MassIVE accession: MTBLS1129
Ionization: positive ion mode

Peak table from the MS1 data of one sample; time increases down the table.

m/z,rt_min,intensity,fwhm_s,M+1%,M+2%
530.359,7.25,1.6e4,3,23,-
386.256,7.25,3.2e3,3,60,-
441.781,7.25,2.5e3,2,-,-
273.663,7.25,5.9e3,4,-,-
733.401,7.25,5.5e3,3,42,-
274.673,7.25,5.4e3,4,30,-
163.098,7.25,2.3e3,36,-,-
746.577,7.25,2.3e3,2,-,-
463.237,7.26,1.7e4,3,25,-
287.236,7.26,1.4e4,3,-,-
343.195,7.26,8.9e3,2,-,-
269.227,7.26,4.6e3,3,-,-
417.233,7.26,3.5e3,3,-,-
480.227,7.26,3.1e3,3,-,-
201.130,7.26,3.1e3,3,37,-
398.255,7.26,3.0e3,2,73,-
362.237,7.26,2.4e3,2,-,-
435.205,7.26,2.3e3,2,-,-
374.302,7.26,8.8e3,4,18,-
447.259,7.26,3.0e3,3,-,-
425.215,7.26,2.6e3,3,-,-
388.391,7.27,5.4e3,4,26,-
282.277,7.27,3.7e3,3,-,-
445.122,7.27,3.1e3,3,-,-
282.281,7.27,3.8e3,3,-,-
427.304,7.27,3.8e3,8,-,-
367.284,7.28,4.1e3,3,-,-
460.417,7.28,3.5e3,3,28,-
335.153,7.29,1.2e4,3,20,37
301.203,7.29,4.5e3,3,33,-
385.165,7.29,4.0e3,3,22,-
478.387,7.29,1.9e4,2,26,4
456.623,7.29,5.8e3,2,-,-
472.358,7.29,2.8e3,6,34,-
273.914,7.29,2.4e3,2,-,-
229.139,7.30,4.6e3,8,-,-
445.335,7.30,3.1e3,4,-,-
751.415,7.30,6.9e3,2,-,-
125.086,7.30,5.7e3,8,-,-
504.402,7.30,4.2e3,2,-,-
788.610,7.31,7.6e3,5,-,-
744.556,7.31,2.7e3,27,-,-
280.098,7.31,2.5e3,6,-,-
492.345,7.31,2.0e4,3,-,-
514.328,7.32,3.5e3,3,-,-
354.287,7.32,3.2e3,14,-,-
206.107,7.33,1.5e4,3,24,-
793.512,7.33,3.1e3,2,57,-
331.173,7.33,2.7e3,3,-,-
393.231,7.33,2.0e4,3,22,-
456.226,7.33,1.8e4,3,18,-
366.269,7.33,1.8e4,3,62,-
411.203,7.33,1.5e4,3,25,-
189.131,7.33,1.4e4,3,40,-
383.245,7.33,1.0e4,2,50,-
507.216,7.33,9.4e3,3,28,-
461.217,7.33,8.4e3,3,-,-
523.190,7.33,7.7e3,3,-,-
265.253,7.33,7.5e3,3,19,-
548.404,7.33,7.4e3,3,62,-
539.161,7.33,6.5e3,3,-,-
207.104,7.33,6.4e3,3,22,-
384.245,7.33,4.9e3,2,52,-
541.162,7.33,4.3e3,4,-,-
524.204,7.33,4.3e3,3,-,-
281.247,7.33,4.1e3,3,-,-
445.243,7.33,3.8e3,2,29,-
739.527,7.33,3.7e3,2,69,-
303.660,7.33,3.5e3,3,32,-
175.147,7.33,3.4e3,3,-,-
131.001,7.33,3.4e3,3,-,-
540.172,7.33,3.3e3,4,-,-
543.407,7.33,3.1e3,2,90,-
365.200,7.33,2.9e3,3,-,-
404.203,7.33,2.8e3,3,-,-
385.243,7.33,2.3e3,2,67,-
163.148,7.33,2.3e3,2,-,-
360.221,7.34,9.0e3,3,-,-
479.192,7.34,6.0e3,3,22,39
399.264,7.34,4.8e3,3,-,-
536.407,7.34,3.9e3,3,-,-
402.219,7.34,3.4e3,3,-,-
161.132,7.34,3.2e3,3,-,-
576.907,7.34,3.0e3,3,-,-
190.132,7.34,2.9e3,3,-,-
671.454,7.34,2.3e3,3,-,-
405.298,7.35,2.0e4,2,26,-
538.342,7.35,3.6e3,22,-,-
222.129,7.35,3.3e3,3,-,-
305.158,7.36,2.4e3,8,-,-
340.395,7.37,4.2e3,4,-,-
437.301,7.37,3.6e3,35,-,-
311.256,7.37,2.9e3,6,-,-
508.435,7.37,1.2e4,3,28,-
344.262,7.37,9.4e3,3,19,-
326.305,7.37,5.2e3,5,-,-
741.520,7.37,2.6e3,2,60,-
362.243,7.38,2.8e3,8,-,-
719.502,7.38,2.3e3,3,93,-
299.256,7.39,5.0e3,3,19,-
167.986,7.39,2.6e3,28,-,-
143.959,7.39,6.4e3,19,-,-
119.125,7.39,2.4e3,62,-,-
184.985,7.40,9.2e3,62,10,46
305.248,7.40,3.8e3,2,-,-
337.105,7.40,3.3e3,10,-,-
516.390,7.40,2.4e3,16,48,-
273.914,7.40,2.4e3,3,-,-
461.287,7.40,2.3e3,7,-,-
361.234,7.40,1.4e4,17,22,-
142.979,7.40,5.9e3,7,-,-
472.364,7.40,4.0e3,6,-,-
111.091,7.40,2.3e3,8,-,-
751.393,7.41,5.0e3,2,-,-
697.491,7.41,3.9e3,3,75,-
614.485,7.41,2.6e3,3,43,-
478.327,7.41,3.5e3,14,-,-
675.478,7.42,4.8e3,3,82,-
677.955,7.42,2.7e3,3,72,-
182.962,7.43,4.0e3,86,-,-
570.460,7.43,3.2e3,3,-,-
258.130,7.43,2.7e3,9,-,-
369.186,7.44,7.7e3,2,-,-
308.191,7.44,7.4e3,3,18,-
326.164,7.44,5.3e3,3,-,-
333.238,7.44,3.9e3,2,27,-
655.939,7.44,3.7e3,3,65,-
381.299,7.44,3.7e3,2,-,-
653.462,7.44,6.9e3,3,78,-
578.514,7.46,8.9e3,8,30,-
453.153,7.46,3.9e3,3,31,-
452.174,7.46,3.8e3,3,-,-
563.348,7.46,2.8e3,3,37,-
497.153,7.46,2.6e3,4,-,-
802.535,7.46,1.7e4,3,42,-
435.180,7.46,1.4e4,3,27,-
754.531,7.46,9.4e3,3,27,-
631.449,7.46,8.6e3,3,66,-
735.392,7.46,6.3e3,2,-,-
717.415,7.46,6.1e3,2,42,-
470.420,7.46,6.0e3,3,-,-
389.182,7.46,4.5e3,3,-,-
633.927,7.46,4.3e3,3,72,-
768.554,7.46,3.9e3,9,-,-
518.364,7.46,3.8e3,4,-,-
441.200,7.46,3.6e3,3,30,-
526.432,7.46,3.4e3,3,36,-
382.165,7.46,3.0e3,3,-,-
293.224,7.47,8.8e3,3,-,-
453.159,7.47,4.1e3,5,29,-
259.170,7.47,3.3e3,2,-,-
794.584,7.47,3.3e3,4,-,-
496.438,7.47,2.7e3,3,-,-
245.151,7.47,2.7e3,2,-,-
742.535,7.47,2.5e3,10,-,-
128.061,7.47,2.5e3,1,-,-
410.256,7.47,2.4e3,3,-,-
115.055,7.47,2.3e3,3,-,-
788.617,7.47,1.3e4,9,-,-
556.530,7.47,3.5e3,24,-,-
419.204,7.47,3.0e3,3,39,-
269.227,7.47,2.6e3,3,-,-
609.436,7.48,1.1e4,3,67,-
611.915,7.48,5.3e3,3,59,-
383.278,7.48,3.6e3,10,-,-
679.419,7.49,6.0e3,3,39,-
562.422,7.49,4.1e3,3,-,-
378.298,7.49,4.4e3,5,-,-
149.081,7.49,3.9e3,72,-,-
695.395,7.49,2.7e3,2,-,-
547.490,7.49,2.7e3,9,-,-
624.318,7.49,2.6e3,3,-,-
460.274,7.49,2.4e3,27,-,-
256.263,7.50,1.6e4,4,-,-
229.142,7.50,4.7e3,10,-,-
710.496,7.50,4.7e3,4,68,-
744.554,7.50,3.4e3,9,-,-
443.334,7.50,2.9e3,3,-,-
325.273,7.50,2.4e3,3,-,-
587.423,7.50,1.1e4,3,68,-
217.104,7.50,6.5e3,5,-,-
589.903,7.50,5.1e3,3,64,-
166.107,7.50,3.0e3,55,-,-
399.312,7.50,2.9e3,2,-,-
280.098,7.51,5.5e3,10,-,-
319.195,7.51,3.9e3,2,-,-
310.310,7.51,3.9e3,7,-,-
511.280,7.51,2.3e3,14,-,-
343.286,7.51,9.9e3,12,-,-
546.486,7.51,7.2e3,8,-,-
583.323,7.52,7.1e3,11,28,-
688.485,7.52,5.4e3,3,78,-
257.269,7.52,2.9e3,4,-,-
690.958,7.52,2.8e3,3,86,-
706.587,7.52,2.5e3,7,-,-
565.410,7.52,1.3e4,2,57,-
623.316,7.52,1.1e4,11,23,-
567.890,7.52,5.8e3,3,58,-
722.510,7.52,5.2e3,23,49,-
236.073,7.52,2.7e3,12,-,-
403.282,7.53,1.8e4,2,21,-
289.254,7.53,6.4e3,3,21,-
341.305,7.53,6.4e3,13,22,-
376.319,7.53,5.4e3,2,39,-
645.302,7.53,2.4e3,18,-,-
289.250,7.54,6.2e3,4,-,-
210.128,7.54,5.2e3,3,28,-
666.971,7.54,5.0e3,3,-,-
465.252,7.54,4.6e3,3,29,-
706.596,7.54,2.6e3,5,-,-
399.770,7.54,2.3e3,11,-,-
334.205,7.54,1.1e4,3,16,-
293.177,7.54,7.2e3,3,17,-
255.232,7.54,5.5e3,3,-,-
668.949,7.54,3.5e3,3,32,-
385.347,7.54,3.3e3,3,-,-
628.533,7.54,2.9e3,3,-,-
311.152,7.55,2.1e4,3,21,37
219.210,7.55,1.6e4,4,16,-
543.398,7.55,1.2e4,3,55,-
318.227,7.55,7.1e3,3,30,-
545.875,7.55,6.2e3,3,26,-
299.197,7.55,3.5e3,2,-,-
336.236,7.55,2.5e3,2,-,-
647.438,7.55,3.7e3,4,-,-
644.459,7.56,8.2e3,3,75,-
360.209,7.56,8.2e3,3,60,-
742.776,7.56,7.2e3,1,-,-
359.243,7.56,3.7e3,18,-,-
781.395,7.56,3.5e3,2,47,-
490.217,7.56,3.1e3,2,-,-
159.076,7.56,1.8e4,3,8,-
377.185,7.56,1.8e4,3,43,-
753.359,7.56,1.5e4,2,37,40
804.399,7.56,1.2e4,3,37,10
325.138,7.56,1.0e4,3,18,-
755.493,7.56,9.9e3,3,-,-
529.255,7.56,9.0e3,2,26,-
378.183,7.56,8.6e3,3,42,-
703.451,7.56,6.6e3,3,-,-
585.319,7.56,4.6e3,3,-,-
721.558,7.56,4.2e3,3,-,-
697.300,7.56,2.4e3,2,-,-
777.380,7.56,2.4e3,4,-,-
641.373,7.56,2.4e3,3,-,-
716.918,7.56,2.3e3,2,-,-
521.386,7.57,9.9e3,3,64,-
523.861,7.57,5.7e3,3,58,-
646.935,7.57,4.3e3,3,31,-
565.312,7.57,3.3e3,9,34,-
622.445,7.58,1.1e4,4,56,-
624.922,7.58,4.3e3,3,28,-
787.414,7.58,3.1e3,4,-,-
259.170,7.58,1.4e4,3,16,-
717.682,7.58,8.4e3,2,-,-
757.373,7.58,5.0e3,3,37,-
739.402,7.58,4.2e3,4,-,-
245.227,7.58,3.3e3,3,-,-
115.054,7.58,3.1e3,3,-,-
506.496,7.58,3.0e3,9,-,-
428.171,7.58,2.5e3,4,-,-
163.148,7.58,2.3e3,2,-,-
669.418,7.59,2.0e4,3,31,11
235.169,7.59,1.3e4,3,-,-
687.389,7.59,1.2e4,3,39,44
627.535,7.59,9.8e3,48,-,-
499.373,7.59,7.5e3,3,50,-
207.137,7.59,6.7e3,3,-,-
328.215,7.59,6.3e3,2,-,-
675.435,7.59,5.4e3,3,41,-
128.061,7.59,3.9e3,3,-,-
766.567,7.59,3.5e3,2,-,-
203.180,7.59,3.3e3,3,-,-
358.166,7.59,3.2e3,3,-,-
856.572,7.59,3.2e3,3,-,-
223.170,7.59,3.1e3,3,-,-
131.085,7.59,3.0e3,2,-,-
793.546,7.59,2.9e3,3,-,-
592.471,7.59,2.7e3,18,-,-
177.164,7.59,2.7e3,3,-,-
848.541,7.59,2.7e3,3,-,-
171.118,7.59,2.7e3,2,-,-
728.583,7.59,2.6e3,3,-,-
980.704,7.59,2.5e3,3,51,-
701.492,7.59,2.4e3,2,-,-
439.322,7.59,2.4e3,7,-,-
411.181,7.59,1.1e4,4,22,-
734.568,7.59,8.2e3,15,-,-
768.560,7.59,7.9e3,4,-,-
417.200,7.59,5.8e3,4,-,-
762.589,7.59,4.3e3,6,-,-
501.849,7.59,4.3e3,3,68,-
359.165,7.59,4.0e3,1,-,-
485.187,7.59,2.9e3,4,-,-
249.185,7.59,2.8e3,3,-,-
209.154,7.59,2.7e3,3,-,-
490.859,7.59,2.4e3,3,52,-
191.179,7.59,2.3e3,3,-,-
846.528,7.59,2.3e3,2,-,-
600.432,7.60,1.1e4,3,57,-
365.162,7.60,5.2e3,3,-,-
506.417,7.60,4.6e3,1,-,-
429.156,7.60,3.4e3,6,-,-
602.908,7.60,6.1e3,4,72,-
941.635,7.61,2.3e3,3,-,-
477.360,7.61,7.5e3,3,48,-
480.343,7.61,4.7e3,3,-,-
479.837,7.61,4.6e3,3,-,-
673.469,7.61,3.9e3,2,32,-
936.681,7.61,3.3e3,3,47,-
740.484,7.61,2.6e3,5,-,-
578.419,7.62,1.5e4,3,54,-
425.287,7.62,1.2e4,3,21,-
580.896,7.62,6.3e3,3,22,-
205.633,7.62,3.4e3,3,31,-
468.847,7.62,2.4e3,3,66,-
415.236,7.62,9.4e3,3,20,-
399.257,7.62,4.9e3,3,-,-
506.495,7.63,3.1e3,12,-,-
455.346,7.63,5.3e3,3,45,-
892.655,7.63,4.6e3,3,50,-
457.822,7.63,3.2e3,3,57,-
284.910,7.63,2.7e3,41,-,-
556.405,7.64,1.5e4,3,57,-
558.881,7.64,7.0e3,3,90,-
446.831,7.64,2.6e3,3,-,-
383.278,7.65,3.4e3,9,-,-
633.518,7.65,2.7e3,6,43,-
733.554,7.65,2.5e3,6,-,-
229.139,7.65,4.9e3,2,-,-
174.128,7.65,3.2e3,3,-,-
751.412,7.65,2.7e3,2,-,-
655.501,7.65,2.5e3,4,-,-
472.366,7.65,2.4e3,5,-,-
163.098,7.65,2.3e3,4,-,-
437.195,7.66,8.4e3,7,22,-
536.467,7.66,5.1e3,3,28,-
229.142,7.66,4.9e3,6,-,-
353.234,7.66,4.8e3,2,-,-
534.391,7.66,1.4e4,3,46,-
536.872,7.66,6.6e3,3,21,-
534.892,7.66,6.5e3,3,42,-
848.625,7.66,6.0e3,1,47,-
247.167,7.66,4.5e3,5,-,-
336.325,7.66,2.7e3,5,-,-
853.581,7.66,2.5e3,2,-,-
515.359,7.67,5.0e3,11,-,-
512.381,7.68,7.6e3,3,53,-
443.215,7.68,7.3e3,3,-,-
514.858,7.68,4.1e3,4,-,-
511.204,7.68,3.3e3,3,48,-
757.394,7.68,3.3e3,3,49,-
782.851,7.69,1.6e4,2,-,-
848.542,7.69,1.1e4,3,34,-
344.243,7.69,1.1e4,3,26,15
790.556,7.69,1.1e4,3,-,-
343.286,7.69,9.8e3,10,48,-
603.535,7.69,8.7e3,27,39,-
876.571,7.69,8.0e3,3,41,75
605.551,7.69,7.9e3,49,-,-
161.133,7.69,6.0e3,3,-,-
577.520,7.69,5.9e3,21,-,-
764.545,7.69,5.5e3,5,-,-
207.175,7.69,4.7e3,3,-,-
689.403,7.69,4.6e3,3,38,-
149.132,7.69,4.6e3,2,-,-
259.242,7.69,4.4e3,3,-,-
711.540,7.69,4.3e3,3,-,-
775.368,7.69,4.1e3,3,-,-
221.227,7.69,3.9e3,3,-,-
729.584,7.69,3.8e3,3,-,-
481.267,7.69,3.6e3,3,-,-
455.170,7.69,3.4e3,4,-,-
473.141,7.69,3.3e3,3,-,-
599.504,7.69,2.9e3,5,-,-
119.086,7.69,2.8e3,3,-,-
543.487,7.69,2.7e3,2,-,-
365.199,7.69,2.6e3,2,-,-
321.226,7.69,2.5e3,3,-,-
605.440,7.69,2.3e3,4,-,-
794.572,7.69,2.0e4,3,35,-
850.552,7.69,1.8e4,3,31,19
393.198,7.69,1.8e4,3,18,-
741.537,7.69,1.7e4,3,70,25
666.483,7.69,1.5e4,3,31,10
361.234,7.69,1.5e4,47,-,-
707.376,7.69,1.5e4,2,29,37
793.545,7.69,1.4e4,3,-,-
820.517,7.69,1.4e4,3,38,-
766.564,7.69,1.4e4,2,25,-
639.390,7.69,1.2e4,3,37,47
546.487,7.69,1.1e4,8,34,-
461.187,7.69,1.1e4,3,18,-
846.522,7.69,1.0e4,3,33,-
360.221,7.69,9.9e3,3,-,-
796.588,7.69,9.8e3,3,-,-
722.510,7.69,9.1e3,18,-,-
578.514,7.69,9.0e3,3,26,-
804.839,7.69,8.1e3,2,-,-
896.537,7.69,7.5e3,3,40,-
